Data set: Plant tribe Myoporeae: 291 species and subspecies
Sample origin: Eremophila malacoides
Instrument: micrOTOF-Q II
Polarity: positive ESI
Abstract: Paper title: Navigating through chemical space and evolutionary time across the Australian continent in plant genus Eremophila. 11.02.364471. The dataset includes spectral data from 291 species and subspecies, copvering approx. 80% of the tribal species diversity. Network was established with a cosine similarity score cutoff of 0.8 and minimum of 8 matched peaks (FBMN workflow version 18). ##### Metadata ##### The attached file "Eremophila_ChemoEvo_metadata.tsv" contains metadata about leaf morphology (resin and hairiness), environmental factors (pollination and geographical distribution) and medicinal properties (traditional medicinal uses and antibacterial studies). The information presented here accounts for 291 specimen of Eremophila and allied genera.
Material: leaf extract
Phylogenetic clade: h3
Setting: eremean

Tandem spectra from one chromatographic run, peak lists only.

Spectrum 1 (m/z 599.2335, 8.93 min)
strong (>30%): 131.049 149.095 167.107 311.152 329.158
medium (5-30%): 81.069 105.033 121.101 132.054 145.051 149.061 150.098 168.113 253.085 293.139 293.184 312.149 330.162
weak (<5%): 121.060 127.039 139.113 163.036 254.087 257.099 275.123 329.660 413.200 442.206

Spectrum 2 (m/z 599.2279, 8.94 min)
strong (>30%): 149.096 167.106 311.150 329.157
medium (5-30%): 81.068 105.035 121.065 121.099 125.069 127.040 131.049 132.048 139.109 145.052 149.058 150.100 168.113 177.053 253.086 258.116 293.142 312.155 330.158 423.183 460.560
weak (<5%): 111.033 147.037 150.059

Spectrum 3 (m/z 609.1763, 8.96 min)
strong (>30%): 177.054
medium (5-30%): 131.049 178.058 321.098 339.107
weak (<5%): 105.033 253.086 340.110

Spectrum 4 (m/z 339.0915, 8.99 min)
strong (>30%): 145.028 177.054
medium (5-30%): 69.032 81.033 85.024 109.029 117.035 137.059 178.057 191.072
weak (<5%): 93.072 97.030 125.056 133.058 135.084 146.035 149.057 170.069 175.071 187.075 187.104 195.082 217.079 251.114 264.131 266.128 279.092 293.177

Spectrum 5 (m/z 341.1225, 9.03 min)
strong (>30%): 137.060 251.102
medium (5-30%): 109.026 129.073 133.062 138.059 145.026 161.060 175.073 177.054 178.055 187.075 199.072 219.083 232.087 247.076 248.081 252.116 259.074 260.084 263.111 276.082 279.095 291.105 292.104 293.074 295.120 311.126

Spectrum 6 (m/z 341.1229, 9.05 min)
strong (>30%): 137.059 251.106
medium (5-30%): 133.064 138.065 159.078 161.059 175.076 177.052 187.076 199.076 219.078 231.080 247.076 252.110 259.075 279.099 291.103 292.111 311.129
weak (<5%): 105.068 109.063 147.081 176.088 220.080 248.086 260.076 263.109 296.135

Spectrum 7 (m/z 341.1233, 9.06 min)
strong (>30%): 137.060 251.108
medium (5-30%): 133.064 138.064 161.058 175.075 177.055 187.075 199.073 219.082 231.082 247.077 248.078 252.105 259.077 260.076 263.106 279.105 280.108 291.098 292.110 311.133
weak (<5%): 109.064 145.029 159.078 276.076 277.086 296.107

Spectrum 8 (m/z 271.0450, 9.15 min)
strong (>30%): 79.051 93.074 105.031 106.039 153.019 173.151

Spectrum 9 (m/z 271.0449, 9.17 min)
strong (>30%): 55.011 79.052 85.066 91.058 93.070 105.037 149.059 153.018 187.050
medium (5-30%): 106.036 121.064

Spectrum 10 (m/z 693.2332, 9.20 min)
strong (>30%): 191.071
medium (5-30%): 117.074 137.062 163.045 177.055 179.065 192.068 311.134 323.127 353.119
weak (<5%): 163.079 273.183 279.103 302.136 312.155 335.109 474.104

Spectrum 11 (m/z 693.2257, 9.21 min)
strong (>30%): 191.068
medium (5-30%): 117.073 137.060 161.058 175.084 192.073 311.131 312.128 323.132 353.126 411.088
weak (<5%): 123.125 131.045 162.089 163.041 279.096 335.107 335.257 341.131

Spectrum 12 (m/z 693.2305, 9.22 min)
strong (>30%): 191.071
medium (5-30%): 117.070 118.073 137.059 163.045 175.074 177.051 192.071 267.120 311.128 323.132 324.131 353.124 354.102 354.187 411.098
weak (<5%): 151.078

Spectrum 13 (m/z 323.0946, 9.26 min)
strong (>30%): 177.054
medium (5-30%): 97.027 137.064 145.028 163.037 178.059
weak (<5%): 83.049 117.035 129.072 146.031 171.076 179.059 231.066 249.095

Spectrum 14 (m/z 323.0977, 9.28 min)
strong (>30%): 177.055
medium (5-30%): 117.031 145.028 163.040 178.060
weak (<5%): 83.053 111.044 143.086 146.030 180.079 231.058

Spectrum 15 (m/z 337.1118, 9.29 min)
strong (>30%): 191.069
medium (5-30%): 163.077 177.054 192.077
weak (<5%): 83.053 137.098 145.032 193.087 245.103

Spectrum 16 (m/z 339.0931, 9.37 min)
strong (>30%): 177.055 191.071
medium (5-30%): 137.058 145.028 163.073 192.075
weak (<5%): 69.031 83.045 110.056 117.030 151.072 152.080 175.076 176.127 178.064 178.118 193.071

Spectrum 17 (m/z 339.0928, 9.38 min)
strong (>30%): 177.055 191.070
medium (5-30%): 69.036 137.059 145.030 163.080 178.058 187.072 192.073 193.101 263.142 279.108
weak (<5%): 81.038 149.061 151.072 175.075 177.151 193.072 193.174 208.095 219.076 236.078 251.103 261.084

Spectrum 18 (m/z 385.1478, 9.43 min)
strong (>30%): 151.074
medium (5-30%): 152.079 165.057 191.102 355.155
weak (<5%): 121.054 151.152 152.124 189.093 372.864

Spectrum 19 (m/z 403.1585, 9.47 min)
strong (>30%): 151.075 165.055 203.106
medium (5-30%): 137.057 161.102 166.052 189.090 201.169 204.107 205.085 217.087 247.090 311.191 324.137 325.133 336.179

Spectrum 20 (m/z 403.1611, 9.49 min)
strong (>30%): 151.072 165.054
medium (5-30%): 81.030 135.044 136.047 152.084 166.059 167.058 188.095 189.098 203.106 205.093 217.088 219.088 314.122 335.147 349.122 355.155 386.188

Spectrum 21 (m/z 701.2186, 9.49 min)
strong (>30%): 177.054
medium (5-30%): 123.078 133.065 151.076 169.085 178.056 191.074 339.108
weak (<5%): 125.063 129.046

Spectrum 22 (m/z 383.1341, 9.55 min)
strong (>30%): 151.076
medium (5-30%): 165.055 179.086 189.092 217.085 355.164
weak (<5%): 107.049

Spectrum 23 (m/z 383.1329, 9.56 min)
strong (>30%): 151.076
medium (5-30%): 165.058 179.073 189.091 201.126 217.088 245.076 355.157
weak (<5%): 91.061 158.071 165.100 217.173 367.162

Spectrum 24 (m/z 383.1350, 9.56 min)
strong (>30%): 151.074
medium (5-30%): 136.048 152.073 165.051 179.073 189.090 217.086 308.108 355.150
weak (<5%): 110.073 180.091 214.055

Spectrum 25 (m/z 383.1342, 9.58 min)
strong (>30%): 151.074
medium (5-30%): 165.057 179.070 189.091 190.139 217.081 245.081 318.127 339.205 355.156
weak (<5%): 243.066

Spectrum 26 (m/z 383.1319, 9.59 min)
strong (>30%): 151.076 179.071
medium (5-30%): 152.076 165.054 179.139 189.090 191.081 211.089 217.079 219.103 245.082 339.154 349.152 367.151
weak (<5%): 97.030 245.150 336.132 355.137 367.197

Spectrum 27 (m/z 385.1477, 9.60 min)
strong (>30%): 151.075 179.070
medium (5-30%): 109.061 152.076 165.055 166.051 180.072 189.091 191.070 217.086 308.135 339.164 367.157
weak (<5%): 79.048 107.048 177.090 201.087 217.129 219.104 280.118 293.108 324.129 335.162 340.182 349.140 352.240 355.204 356.155

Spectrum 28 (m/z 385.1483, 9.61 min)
strong (>30%): 151.076 179.070
medium (5-30%): 152.081 165.053 180.073 189.092 217.092 219.098 339.161 355.164 367.149
weak (<5%): 91.077 136.063 158.077 166.055 181.074 191.081 201.087 218.077 229.082 308.182 318.150 340.157 349.150 350.151 355.240 355.286 367.209

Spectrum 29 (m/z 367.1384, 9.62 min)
strong (>30%): 305.117 306.121
medium (5-30%): 151.074 179.067 189.090 275.098 291.088 299.126 307.124 322.120 337.140
weak (<5%): 268.107 284.112 290.098 291.144 308.132 336.125

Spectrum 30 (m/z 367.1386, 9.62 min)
strong (>30%): 305.118 306.124
medium (5-30%): 75.043 275.105 291.094 307.116 322.128 337.141
weak (<5%): 151.080 179.091 189.099 263.109 284.099 290.090 299.142 307.174 308.138 323.099

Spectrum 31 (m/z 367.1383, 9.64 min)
strong (>30%): 305.114 306.123
medium (5-30%): 179.066 189.089 275.101 284.108 290.094 299.120 307.127 337.140
weak (<5%): 151.073 201.107 202.096 244.098 291.101 292.120 308.154 324.112 337.226 337.266 339.169

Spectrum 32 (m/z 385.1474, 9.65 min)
strong (>30%): 151.076 179.070
medium (5-30%): 136.052 152.080 165.059 180.077 189.087 191.072 217.087 336.146 339.158 349.140 350.147 355.149
weak (<5%): 71.048 124.050 137.076 149.101 153.080 166.055 177.087 190.093 308.141 318.128 319.133 335.123 340.133 367.154

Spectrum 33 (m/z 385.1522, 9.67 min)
strong (>30%): 151.074 179.073
medium (5-30%): 152.085 165.056 180.074 189.090 217.086 308.141 339.172 349.145 385.154
weak (<5%): 184.045 191.107 192.225 350.140 351.210 355.162 356.164 367.154

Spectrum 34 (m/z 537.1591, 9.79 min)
strong (>30%): 105.033 249.076 267.089
medium (5-30%): 85.036 103.060 106.044 121.064 123.045 127.038 131.050 134.109 145.050 149.061 231.107 233.110 250.077 253.092 253.142 268.094 322.970

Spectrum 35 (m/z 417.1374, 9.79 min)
strong (>30%): 165.054 324.136
medium (5-30%): 95.062 137.080 139.077 151.077 152.082 166.057 167.066 176.097 181.085 182.086 189.093 217.089 218.087 231.065 249.112 325.139 327.163 337.121 337.164 338.154 340.116 355.144 369.124

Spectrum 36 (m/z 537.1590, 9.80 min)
strong (>30%): 105.034 249.075 267.084
medium (5-30%): 69.031 81.064 85.031 93.069 97.027 103.054 106.036 109.028 121.068 123.047 127.038 131.050 145.051 149.057 177.055 268.093
weak (<5%): 81.032 105.078 124.045 165.053 190.051 249.142 257.075 277.069 335.104

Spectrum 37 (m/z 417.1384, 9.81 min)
strong (>30%): 151.075 165.055 189.087 217.084 324.133
medium (5-30%): 152.075 166.060 167.070 175.080 181.084 181.164 182.085 186.069 190.078 203.068 205.087 218.092 219.095 231.059 249.077 293.119 314.115 322.121 325.131 337.140 351.209 355.155 399.143

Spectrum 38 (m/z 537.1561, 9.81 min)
strong (>30%): 105.033 131.048 249.078 267.084
medium (5-30%): 79.052 85.028 97.028 103.053 106.038 109.030 121.063 123.042 127.038 145.046 149.060 229.100 250.075 253.084 268.094
weak (<5%): 109.119 124.089 150.080 177.059 231.074 253.155

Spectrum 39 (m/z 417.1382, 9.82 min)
strong (>30%): 151.075 165.055 217.089 324.136
medium (5-30%): 99.044 139.074 143.094 152.084 166.062 167.072 175.068 181.083 182.090 186.063 189.085 205.095 218.089 231.063 243.062 245.208 249.079 249.127 310.118 325.137 337.105 337.154 338.140 355.156

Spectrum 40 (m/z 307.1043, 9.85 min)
strong (>30%): 161.059
medium (5-30%): 133.064 162.063 163.040 215.067 217.069
weak (<5%): 69.069

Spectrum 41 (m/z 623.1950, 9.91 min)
strong (>30%): 191.070
medium (5-30%): 131.050 192.073 253.087 353.124
weak (<5%): 132.054 335.108 335.157 354.136

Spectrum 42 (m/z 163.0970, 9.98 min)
strong (>30%): 107.049
medium (5-30%): 77.041 89.039 99.088 108.053
weak (<5%): 53.036 79.053 91.055 95.049 103.057

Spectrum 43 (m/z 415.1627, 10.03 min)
strong (>30%): 151.075
medium (5-30%): 152.086 165.055 181.087 189.098 195.062 209.078 218.078 355.147 385.162
weak (<5%): 175.075 179.069 182.085 190.095 199.071 217.079 247.093 323.133 386.170

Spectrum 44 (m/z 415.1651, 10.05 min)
strong (>30%): 151.075
medium (5-30%): 152.080 165.052 181.086 189.089 195.067 209.082 219.099 385.170 385.210
weak (<5%): 127.075 169.088 177.057 190.104 217.091 284.188 302.070 386.201

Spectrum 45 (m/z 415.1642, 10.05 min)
strong (>30%): 151.075
medium (5-30%): 152.080 165.054 181.084 189.095 195.063 217.097 219.096 385.156
weak (<5%): 149.089 183.106 209.087 221.116 249.113 310.112 366.185 386.192

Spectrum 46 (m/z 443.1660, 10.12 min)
strong (>30%): 151.074 165.054
medium (5-30%): 152.077 163.038 217.085 245.081 327.141 355.163 356.154 383.143 384.162
weak (<5%): 136.047 166.059 189.092 218.088 246.087 246.122 337.152 351.129

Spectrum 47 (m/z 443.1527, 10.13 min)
strong (>30%): 151.076 165.055 245.083
medium (5-30%): 152.077 166.055 189.092 217.088 218.089 245.146 246.081 327.170 355.161 356.159 383.151 384.152
weak (<5%): 145.027 323.122 323.172 324.128 341.134 354.145 356.200

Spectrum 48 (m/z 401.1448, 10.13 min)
strong (>30%): 151.075 165.055
medium (5-30%): 152.082 159.082 166.055 189.086 191.109 193.117 203.070 204.080 205.084 217.094 219.097 285.134
weak (<5%): 188.080 203.107 234.089 235.115

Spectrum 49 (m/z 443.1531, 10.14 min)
strong (>30%): 151.075 165.054 245.081
medium (5-30%): 152.077 166.056 189.092 217.086 355.153 356.155 383.146 384.151
weak (<5%): 136.057 137.057 177.056 177.100 191.089 218.088 323.133 324.146 327.153 328.175 337.155 341.136 351.143

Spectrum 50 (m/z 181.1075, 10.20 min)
strong (>30%): 79.054 91.054 93.070 95.087 107.086 121.101 135.116
medium (5-30%): 67.054 69.068 73.032 77.042 80.057 81.071 97.066 105.069 107.047 108.087 109.101 111.040 111.074 119.084 120.095 121.063 130.076 136.116 139.075 145.100 163.114

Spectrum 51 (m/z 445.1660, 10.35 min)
strong (>30%): 181.086 195.064
medium (5-30%): 137.055 151.073 161.061 165.053 182.085 188.081 209.086 217.080 219.098 245.070 247.090 247.138 249.112 291.097 292.096 323.123 324.110 383.167 415.168 416.170
weak (<5%): 221.118 355.166
